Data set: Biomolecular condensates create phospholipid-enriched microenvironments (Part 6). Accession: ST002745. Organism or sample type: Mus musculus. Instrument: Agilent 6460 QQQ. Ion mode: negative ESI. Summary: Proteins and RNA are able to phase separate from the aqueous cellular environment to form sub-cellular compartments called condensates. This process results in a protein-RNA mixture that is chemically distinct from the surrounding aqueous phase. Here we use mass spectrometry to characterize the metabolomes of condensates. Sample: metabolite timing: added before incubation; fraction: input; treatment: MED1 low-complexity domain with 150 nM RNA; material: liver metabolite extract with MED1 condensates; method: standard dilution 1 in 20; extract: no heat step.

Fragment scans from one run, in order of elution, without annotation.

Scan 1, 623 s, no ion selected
masses = [241.200]
heights = [1000]

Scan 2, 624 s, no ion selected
masses = [241.000]
heights = [1000]

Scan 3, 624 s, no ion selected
masses = [255.200]
heights = [1000]

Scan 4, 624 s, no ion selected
masses = [255.200]
heights = [1000]

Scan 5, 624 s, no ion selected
masses = [255.200]
heights = [1000]

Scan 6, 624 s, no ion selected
masses = [255.200]
heights = [1000]

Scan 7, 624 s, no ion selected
masses = [288.290]
heights = [1000]

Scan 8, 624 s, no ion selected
masses = [241.200]
heights = [1000]

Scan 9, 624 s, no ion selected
masses = [241.000]
heights = [1000]

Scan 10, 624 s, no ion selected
masses = [255.200]
heights = [1000]

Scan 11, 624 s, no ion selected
masses = [255.200]
heights = [1000]

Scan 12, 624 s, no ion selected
masses = [255.200]
heights = [1000]

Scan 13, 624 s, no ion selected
masses = [255.200]
heights = [1000]

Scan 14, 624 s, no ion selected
masses = [255.200]
heights = [1000]

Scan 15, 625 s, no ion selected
masses = [255.200]
heights = [1000]

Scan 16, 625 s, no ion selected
masses = [255.200]
heights = [1000]

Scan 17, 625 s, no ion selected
masses = [255.200]
heights = [1000]

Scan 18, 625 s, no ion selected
masses = [255.200]
heights = [1000]

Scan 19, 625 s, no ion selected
masses = [255.200]
heights = [1000]

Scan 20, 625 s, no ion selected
masses = [255.200]
heights = [1000]

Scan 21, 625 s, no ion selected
masses = [255.200]
heights = [1000]

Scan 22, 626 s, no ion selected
masses = [255.200]
heights = [1000]

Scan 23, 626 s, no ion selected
masses = [255.200]
heights = [1000]

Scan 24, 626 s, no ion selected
masses = [255.200]
heights = [1000]

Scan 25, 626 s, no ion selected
masses = [255.200]
heights = [1000]

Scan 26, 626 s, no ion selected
masses = [255.200]
heights = [1000]

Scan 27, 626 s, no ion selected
masses = [255.200]
heights = [1000]

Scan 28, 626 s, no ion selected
masses = [255.200]
heights = [1000]

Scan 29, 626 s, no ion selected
masses = [255.200]
heights = [1000]

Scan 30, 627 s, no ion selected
masses = [255.200]
heights = [1000]

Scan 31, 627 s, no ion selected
masses = [255.200]
heights = [1000]

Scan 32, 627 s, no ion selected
masses = [255.200]
heights = [1000]

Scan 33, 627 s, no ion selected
masses = [255.200]
heights = [1000]

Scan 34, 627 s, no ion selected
masses = [255.200]
heights = [1000]

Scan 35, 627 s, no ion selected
masses = [255.200]
heights = [1000]

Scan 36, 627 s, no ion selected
masses = [255.200]
heights = [1000]

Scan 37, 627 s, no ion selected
masses = [255.200]
heights = [1000]

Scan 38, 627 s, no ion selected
masses = [255.200]
heights = [1000]

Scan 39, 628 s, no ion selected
masses = [255.200]
heights = [1000]

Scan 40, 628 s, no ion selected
masses = [255.200]
heights = [1000]

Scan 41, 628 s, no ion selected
masses = [255.200]
heights = [1000]

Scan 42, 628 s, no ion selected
masses = [255.200]
heights = [1000]

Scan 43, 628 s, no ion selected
masses = [255.200]
heights = [1000]

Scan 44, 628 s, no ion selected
masses = [255.200]
heights = [1000]

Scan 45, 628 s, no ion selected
masses = [255.200]
heights = [1000]

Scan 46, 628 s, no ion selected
masses = [255.200]
heights = [1000]

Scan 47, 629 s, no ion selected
masses = [255.200]
heights = [1000]

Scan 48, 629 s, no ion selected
masses = [255.200]
heights = [1000]

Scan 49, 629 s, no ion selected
masses = [255.200]
heights = [1000]

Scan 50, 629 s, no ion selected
masses = [255.200]
heights = [1000]

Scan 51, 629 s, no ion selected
masses = [255.200]
heights = [1000]

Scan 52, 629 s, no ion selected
masses = [255.200]
heights = [1000]

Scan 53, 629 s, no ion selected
masses = [255.200]
heights = [1000]

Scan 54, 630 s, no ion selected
masses = [255.200]
heights = [1000]

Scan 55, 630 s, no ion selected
masses = [255.200]
heights = [1000]

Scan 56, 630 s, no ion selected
masses = [255.200]
heights = [1000]

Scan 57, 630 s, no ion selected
masses = [255.200]
heights = [1000]

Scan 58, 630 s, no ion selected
masses = [255.200]
heights = [1000]

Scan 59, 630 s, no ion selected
masses = [255.200]
heights = [1000]

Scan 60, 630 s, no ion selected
masses = [255.200]
heights = [1000]
